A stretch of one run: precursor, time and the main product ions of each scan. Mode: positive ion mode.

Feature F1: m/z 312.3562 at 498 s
310.137   21% / 244.863   18% / 226.951   19% / 198.082   23% / 197.018   18% / 195.175   19% / 180.136   18% / 156.176   18% / 149.059   100% / 131.089   18% / 123.121   18% / 107.088   19% / 105.031   39% / 98.071   21%

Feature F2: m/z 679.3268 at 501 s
367.141   4% / 366.139   26% / 365.136   100% / 339.111   4% / 338.107   14% / 337.106   65%

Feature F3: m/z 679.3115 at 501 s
367.140   3% / 366.138   25% / 365.136   100% / 338.109   6% / 337.105   39%

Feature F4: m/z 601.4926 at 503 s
599.960   28% / 599.571   19% / 599.465   50% / 598.950   88% / 598.453   100% / 598.364   20% / 592.927   28% / 592.415   36% / 590.952   34% / 590.436   42% / 581.919   18% / 555.497   20% / 506.409   19% / 384.293   17% / 366.138   18% / 365.139   88% / 353.098   20% / 351.233   19% / 293.209   23% / 290.725   20% / 288.043   22% / 264.190   24% / 235.137   20% / 233.171   18% / 157.122   29%

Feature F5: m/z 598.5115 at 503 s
596.509   17% / 594.053   13% / 592.918   39% / 592.418   42% / 591.932   15% / 591.450   14% / 590.946   29% / 590.443   54% / 589.943   100% / 583.396   14% / 522.880   15% / 469.230   16% / 434.070   14% / 429.285   15% / 415.262   17% / 403.915   12% / 365.138   20% / 364.274   13% / 358.277   17% / 352.919   15% / 349.264   17% / 322.224   16% / 321.123   13% / 313.061   13% / 309.239   13% / 290.734   18% / 283.262   12% / 264.190   13% / 243.100   13% / 233.182   25% / 221.148   16% / 211.048   15% / 196.990   14% / 175.131   15% / 127.153   15% / 115.109   15%

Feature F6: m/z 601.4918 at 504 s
599.961   15% / 599.459   79% / 599.375   10% / 598.959   100% / 598.456   90% / 594.426   10% / 593.918   20% / 593.417   19% / 592.921   14% / 592.421   25% / 591.446   12% / 590.948   22% / 590.445   26% / 589.936   29% / 505.389   12% / 488.336   10% / 430.288   18% / 407.302   10% / 366.140   18% / 365.133   54% / 348.765   10% / 339.110   10% / 322.214   14% / 320.243   13% / 314.255   10% / 291.225   10% / 274.207   11% / 261.110   14% / 216.162   11% / 215.163   14% / 213.109   10% / 158.124   15% / 157.124   24% / 157.050   10% / 118.095   10% / 109.066   10%

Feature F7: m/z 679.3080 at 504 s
366.138   22% / 365.136   100% / 338.109   6% / 337.105   31%

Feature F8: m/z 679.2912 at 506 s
677.531   3% / 677.485   2% / 676.530   3% / 367.141   5% / 366.141   21% / 365.135   100% / 339.118   3% / 338.107   11% / 337.107   50% / 241.203   2%

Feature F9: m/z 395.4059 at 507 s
377.330   34% / 337.103   45% / 301.288   25% / 283.241   33% / 277.218   22% / 271.242   40% / 235.241   36% / 227.172   32% / 217.194   36% / 215.183   39% / 213.163   32% / 201.168   35% / 195.122   66% / 187.153   25% / 175.144   24% / 165.165   24% / 161.131   37% / 160.117   22% / 159.116   32% / 157.095   24% / 153.163   22% / 151.144   22% / 150.032   27% / 147.119   41% / 145.099   100% / 137.132   22% / 135.117   23% / 133.101   33% / 131.087   35% / 129.073   28% / 121.100   24% / 117.068   24% / 109.098   23% / 106.077   24% / 105.068   79% / 91.053   34%

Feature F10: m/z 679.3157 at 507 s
676.978   3% / 367.137   3% / 366.139   28% / 365.137   100% / 338.108   12% / 337.106   49% / 146.187   2%

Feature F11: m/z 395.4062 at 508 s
393.299   39% / 377.322   18% / 339.304   26% / 315.309   32% / 289.291   32% / 275.270   24% / 261.262   25% / 255.214   24% / 249.263   23% / 243.202   21% / 227.180   26% / 215.177   28% / 213.165   25% / 207.212   19% / 199.151   26% / 195.117   23% / 187.146   35% / 173.133   72% / 163.150   19% / 159.116   96% / 157.101   37% / 155.061   17% / 147.115   30% / 146.103   24% / 145.102   100% / 133.103   27% / 132.090   31% / 131.086   25% / 130.075   17% / 123.118   20% / 117.072   30% / 109.101   23% / 107.086   24% / 105.071   27% / 95.085   30% / 91.057   18%

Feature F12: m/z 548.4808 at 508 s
542.889   54% / 542.390   22% / 541.398   11% / 540.922   38% / 540.562   14% / 540.415   79% / 539.916   100% / 522.971   14% / 493.402   11% / 484.867   11% / 475.843   13% / 463.375   10% / 444.819   11% / 369.272   18% / 365.136   11% / 359.259   10% / 357.280   11% / 337.107   25% / 327.763   11% / 301.712   11% / 301.217   11% / 299.241   10% / 277.714   11% / 270.715   12% / 269.723   13% / 214.164   11% / 212.173   11% / 193.136   10% / 185.136   11% / 173.154   18% / 117.089   23% / 115.112   29% / 105.069   11%

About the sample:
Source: Homo sapiens
Acquired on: maXis
Material: skin swab
Title: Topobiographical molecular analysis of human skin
